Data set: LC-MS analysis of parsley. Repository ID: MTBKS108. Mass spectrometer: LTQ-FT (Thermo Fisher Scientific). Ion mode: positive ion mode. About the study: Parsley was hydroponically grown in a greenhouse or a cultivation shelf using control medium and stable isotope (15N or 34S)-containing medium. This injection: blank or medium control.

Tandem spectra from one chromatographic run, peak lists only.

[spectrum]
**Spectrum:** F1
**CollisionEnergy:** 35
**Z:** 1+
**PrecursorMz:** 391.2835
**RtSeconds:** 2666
Mass      I
148.9294  100
149.9794  90
167.0361  38
280.0121  33
346.2193  23
374.1698  22
329.3326  18
349.0855  15
374.9262  13
336.1481  9
351.0280  9
195.2505  7
356.2983  7
372.2339  6
351.9143  6
287.3220  6
345.3463  5
324.7021  4
259.7121  4
313.1331  4
121.1525  3
361.1696  3
343.4227  3
257.2476  3
298.1777  3
333.1301  3
189.1772  3
312.0524  2
240.2269  2
295.9606  2
168.0585  1

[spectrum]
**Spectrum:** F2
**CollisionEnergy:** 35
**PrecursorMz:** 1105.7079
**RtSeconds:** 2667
Mass      I
1087.1660 100
1039.8184 99

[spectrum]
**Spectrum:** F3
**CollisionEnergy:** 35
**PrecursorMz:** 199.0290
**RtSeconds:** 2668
Mass      I
157.9190  100
82.9344   15
97.0129   12
107.0087  11
81.0826   8
93.0069   8
68.9641   7
121.0478  7
94.8866   7
100.1031  6
113.9762  6
128.0588  5
111.1268  5
181.0946  5
78.9017   4
125.0569  4
156.1285  3
85.9825   3
163.0720  3
135.1347  3
72.0349   3
98.0350   2
84.9767   2
66.9535   2
180.2311  2
123.0643  2
71.0410   2
70.0326   2
139.1286  2
140.1708  2
171.1426  1
138.1019  1
124.0904  1
84.0336   1
122.1460  1

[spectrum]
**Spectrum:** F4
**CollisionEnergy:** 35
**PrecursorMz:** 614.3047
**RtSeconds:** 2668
Mass      I
577.9403  100
567.7916  79
595.7525  62
594.3804  54
605.6384  39
469.4079  31
499.7296  28
504.1938  26
597.3301  24
544.5966  21
569.0604  17
573.0256  14
419.9562  12
586.4032  12
357.3853  10
585.7568  8
518.0373  7
571.9255  7
316.0303  6
477.5170  6
571.1152  5
309.1373  5
596.4311  5

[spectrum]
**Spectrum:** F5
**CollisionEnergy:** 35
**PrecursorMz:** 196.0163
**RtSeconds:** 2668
Mass      I
137.9953  100
154.8807  97
139.0281  21
178.0270  8
152.0117  7
133.0668  5
151.1371  5
89.1048   5
163.1378  4
134.9749  4
181.1695  4
177.0191  3
111.0011  3
122.0955  3
112.1428  3
186.8570  2
110.0339  2
109.1422  2
153.0014  2
124.0558  2
97.0152   1
80.9284   1
179.1107  1
134.1117  1

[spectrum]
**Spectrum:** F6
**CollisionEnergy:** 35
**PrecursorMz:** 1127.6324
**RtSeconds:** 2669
Mass      I
1042.2229 100
1118.3516 89
1105.3485 50
794.9724  39
1083.5708 31
1108.8179 20

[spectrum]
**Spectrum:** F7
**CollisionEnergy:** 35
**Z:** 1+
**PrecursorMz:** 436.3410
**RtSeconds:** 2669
Mass      I
390.9355  100
417.9191  14
394.9555  13
418.9823  11
149.0375  7
219.0429  2
391.6688  2
300.8524  2
422.9491  2
337.2328  2
401.3314  2
331.6963  2
411.3640  1
315.2752  1
420.0467  1
308.1438  1
406.1147  1
420.9079  1

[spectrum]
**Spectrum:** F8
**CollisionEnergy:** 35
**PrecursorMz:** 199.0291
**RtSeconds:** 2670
Mass      I
157.9283  100
96.9762   21
83.0598   21
107.0097  15
69.0401   13
80.9909   11
93.0475   10
111.1001  9
121.0942  8
94.9503   8
99.8780   8
114.0131  6
79.0242   6
128.1009  6
125.0302  5
85.9484   5
135.1198  5
72.0763   4
163.1872  3
139.0786  3
67.0564   3
181.1298  3
124.0538  2
71.0873   2
142.1824  2
98.0378   2
123.0881  2
84.0047   2
82.0187   1
84.9815   1
70.0468   1
108.0189  1
140.1748  1
108.9798  1
171.0670  1

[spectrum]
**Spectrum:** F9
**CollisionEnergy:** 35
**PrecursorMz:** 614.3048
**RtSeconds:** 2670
Mass      I
597.1866  100
578.7512  94
570.4786  84
572.8347  83
595.6843  80
503.8337  75
499.0191  72
558.1517  67
465.4082  60
569.8513  55
596.3615  52
599.9014  37
597.8913  28
561.0421  27
588.8422  26
568.4643  19
516.1846  18
311.8597  12
521.8591  12

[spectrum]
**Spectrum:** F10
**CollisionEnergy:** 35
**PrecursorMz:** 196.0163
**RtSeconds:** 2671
Mass      I
138.0524  100
154.9000  89
139.0506  15
184.1591  14
178.1772  10
133.1238  10
177.1539  8
151.9139  6
88.9672   6
109.9469  4
125.0052  4
151.0339  4
179.1418  4
172.9145  4
134.0741  3
187.0838  3
120.9933  2
132.1318  2
163.0428  2
96.9836   1
135.0638  1
168.0400  1
107.0775  1

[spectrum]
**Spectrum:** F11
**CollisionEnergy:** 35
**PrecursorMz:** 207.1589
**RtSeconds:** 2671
Mass      I
151.0585  100
133.0408  53
145.0271  34
89.0530   22
189.1091  15
166.0060  6
163.1649  4
123.0452  4
161.1581  4
149.1087  3
179.0206  3
100.9155  2
137.0709  2
165.0305  2
109.1022  2
146.9282  1
166.8598  1

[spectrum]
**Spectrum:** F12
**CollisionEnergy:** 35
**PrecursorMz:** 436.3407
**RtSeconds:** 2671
Mass      I
391.1843  100
419.3738  15
418.4799  14
394.9551  14
278.9687  7
412.7769  6
408.2400  6
309.1907  6
314.9532  4
355.3381  3
383.0564  3
363.9793  3
393.1092  3
337.3961  2
260.7807  2
149.0640  2
258.7386  1
194.9653  1
378.3443  1
403.7010  1
285.0227  1
274.0240  1

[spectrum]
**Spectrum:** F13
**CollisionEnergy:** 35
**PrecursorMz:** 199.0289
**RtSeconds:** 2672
Mass      I
157.9234  100
82.9723   21
97.0692   20
81.0293   11
68.9493   10
95.0281   10
107.0945  10
120.9993  10
111.0768  9
114.0395  8
181.1358  7
100.0713  6
92.9654   6
128.0593  5
67.0202   5
86.0224   5
125.0737  4
156.1774  4
79.0651   3
85.0635   3
72.0327   3
163.1858  3
180.1079  3
98.0299   2
114.9600  2
70.9757   2
139.1100  2
83.9684   2
110.0797  2
109.0936  2
135.0466  2
99.0030   1
142.1857  1
121.9890  1
91.0598   1

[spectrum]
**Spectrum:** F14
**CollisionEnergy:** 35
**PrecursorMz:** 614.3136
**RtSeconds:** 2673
Mass      I
371.6835  100
571.3310  77
572.8741  64
595.1131  47
602.7488  42
569.6214  41
588.5764  32
578.3286  30
598.9141  29
315.7540  27
557.8142  27
596.2670  27
597.0172  27
525.7115  27
533.8036  26
366.2523  26
300.8901  22
568.1277  19
560.1608  17
341.3501  17
554.9341  14
576.0817  13
589.7097  13
462.9367  8
604.9564  8
558.8848  7

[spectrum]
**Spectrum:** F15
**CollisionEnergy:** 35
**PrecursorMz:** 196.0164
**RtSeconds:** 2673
Mass      I
137.9997  100
154.8590  65
139.0931  21
151.1568  7
151.9821  5
178.1398  5
177.1580  5
88.9664   3
133.1053  3
133.9722  3
163.1187  2
153.0663  2
167.1587  2
111.0565  2
94.9958   1
176.0591  1
140.1164  1
110.1126  1
148.8477  1
106.9889  1

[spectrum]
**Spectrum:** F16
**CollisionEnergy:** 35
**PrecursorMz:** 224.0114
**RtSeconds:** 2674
Mass      I
182.8973  100
207.0868  20
200.8481  14
208.0529  9
206.2097  9
205.1309  6
153.0603  5
209.9722  4
178.1055  4
154.0458  3
151.9586  2
165.0831  2
187.1590  2
149.0160  1
195.1888  1

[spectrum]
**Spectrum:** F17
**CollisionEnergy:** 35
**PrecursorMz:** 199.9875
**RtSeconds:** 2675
Mass      I
158.9451  100
182.1266  1
97.0841   1

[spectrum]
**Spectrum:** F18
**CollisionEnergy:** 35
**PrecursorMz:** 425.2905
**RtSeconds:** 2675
Mass      I
407.4170  100
384.1700  28
389.2181  22
365.1330  21
411.9565  19
408.4713  18
298.8616  16
395.4583  15
175.0880  15
397.4527  15
279.1045  14
280.8532  12
331.4066  12
283.2119  10
390.1715  9
387.9803  9
253.1916  7
368.9745  7
417.4716  6
379.0375  6
297.0348  6
420.2618  5
168.8527  5
217.0583  5
321.2330  5
361.4308  5
323.3098  4
406.2688  4
179.1484  4
151.1190  4
319.9358  3
363.3202  3
196.9532  3
345.2543  3
161.1657  3
267.1692  2

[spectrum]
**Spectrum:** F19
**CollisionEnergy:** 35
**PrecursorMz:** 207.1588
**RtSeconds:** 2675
Mass      I
151.0912  100
133.0308  53
145.0245  26
188.9663  17
89.0157   16
161.0768  4
179.0892  3
166.0170  3
165.1226  3
119.0624  3
147.0900  2
101.1096  2
136.9462  2
107.1135  2
190.8879  2
149.1364  1

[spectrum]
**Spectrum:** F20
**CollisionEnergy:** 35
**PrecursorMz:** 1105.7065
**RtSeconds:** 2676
Mass      I
1036.3982 100
1085.8918 26

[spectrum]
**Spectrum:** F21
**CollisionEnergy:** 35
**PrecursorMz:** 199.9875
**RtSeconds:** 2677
Mass      I
158.9021  100
157.8730  2

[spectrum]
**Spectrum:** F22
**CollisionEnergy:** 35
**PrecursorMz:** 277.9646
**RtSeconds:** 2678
Mass      I
235.1833  100
260.0477  23
259.2961  22
177.1464  13
221.0155  11
231.1195  9
221.7747  7
195.8463  5
192.1076  5
249.0855  4
167.1056  2
202.9730  2
204.1935  2
233.0480  2
169.1572  2
242.1005  2
219.2263  2
181.2274  2
94.9539   2
112.8832  1
145.1017  1
193.1799  1

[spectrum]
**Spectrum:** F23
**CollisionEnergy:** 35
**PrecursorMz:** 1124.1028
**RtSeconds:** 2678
Mass      I
1105.5292 100
567.1968  20
1032.5078 16

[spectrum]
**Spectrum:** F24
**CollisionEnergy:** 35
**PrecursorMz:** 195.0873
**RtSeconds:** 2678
Mass      I
138.0254  100
133.0387  20
177.0185  19
88.9267   15
151.0461  9
153.9823  6
134.9712  4
149.1338  3
163.1192  3
106.9641  3
110.1069  2
153.0373  2
166.9882  2
136.1817  1
94.8795   1
182.9362  1
111.1017  1

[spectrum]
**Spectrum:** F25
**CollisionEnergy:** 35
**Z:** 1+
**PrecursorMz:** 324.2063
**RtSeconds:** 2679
Mass      I
268.1504  100
212.0248  3

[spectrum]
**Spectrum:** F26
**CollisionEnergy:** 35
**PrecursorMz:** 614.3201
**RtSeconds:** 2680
Mass      I
596.0066  100
567.9617  48
499.4799  28
588.0427  24
578.2346  23
483.0077  23
572.7315  22
594.2575  21
597.1113  20
569.6335  19
266.7724  18
529.4770  13
552.4459  13
261.1051  12
293.9545  9
357.0099  8
599.0697  7
393.8961  6
463.1701  6

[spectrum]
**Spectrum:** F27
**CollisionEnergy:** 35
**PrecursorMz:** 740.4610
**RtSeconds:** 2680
Mass      I
723.4430  100
722.7993  11
352.7784  9
668.1801  8
679.3622  6
718.3929  6
674.1505  5
726.6635  4
616.9871  4
485.4903  4
728.7099  4
722.0135  3
547.4449  3
529.2383  3
467.3096  3
443.3911  2
694.6069  2
651.9520  2
441.3179  2
695.9734  2
635.1581  2
327.8611  1
630.9919  1
308.6755  1
503.7103  1

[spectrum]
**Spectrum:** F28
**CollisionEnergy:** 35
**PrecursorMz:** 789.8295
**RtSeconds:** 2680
Mass      I
781.6910  100
779.7445  91
768.2921  89
695.4201  83
753.9092  79
689.7264  30
714.9435  27
662.6849  18
644.7920  18
669.3353  17
771.8492  12
681.9565  11

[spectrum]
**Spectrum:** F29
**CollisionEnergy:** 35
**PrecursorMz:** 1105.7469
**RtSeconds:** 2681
Mass      I
1088.3057 100
1062.7788 60
1019.4891 27
833.3232  13

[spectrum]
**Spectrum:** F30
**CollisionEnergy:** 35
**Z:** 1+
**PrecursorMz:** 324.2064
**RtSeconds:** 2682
Mass      I
268.1463  100
212.1916  3
